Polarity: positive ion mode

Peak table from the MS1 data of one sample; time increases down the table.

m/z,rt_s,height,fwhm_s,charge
141.085,268,2.0e1,2,-
611.150,269,7.9e1,10,-
736.720,269,8.3e1,4,3
593.139,269,6.2e1,4,-
285.167,270,4.6e1,4,-
803.204,270,3.2e1,4,-
186.950,271,3.1e1,3,-
515.219,271,2.2e1,4,-
686.149,272,5.9e1,4,-
778.084,272,3.4e1,3,-
566.146,272,4.0e1,8,-
141.956,272,3.6e1,9,-
758.183,274,7.5e1,5,-
580.161,274,2.0e1,5,-
611.151,275,6.1e1,7,-
128.950,275,4.2e1,8,-
596.142,276,4.9e1,2,-
143.114,276,3.1e1,3,-
111.979,277,1.6e1,5,-
581.142,277,7.3e1,4,-
141.957,277,2.9e1,14,-
582.136,277,2.7e1,4,-
163.129,278,5.5e1,3,-
348.170,278,4.2e1,3,-
591.127,278,3.4e1,5,-
145.926,278,1.5e1,12,-
233.077,279,6.4e1,4,-
554.209,279,4.7e1,4,-
767.148,279,1.7e1,5,-
193.081,279,4.6e1,3,-
485.175,280,2.3e1,4,-
609.168,281,7.4e1,5,-
165.049,281,8.5e1,3,-
621.190,281,3.7e1,4,-
545.184,282,6.7e1,3,-
540.233,282,5.8e1,3,-
313.130,282,4.7e1,6,-
332.150,282,4.2e1,2,-
625.152,283,5.9e1,4,-
263.087,283,4.8e1,4,-
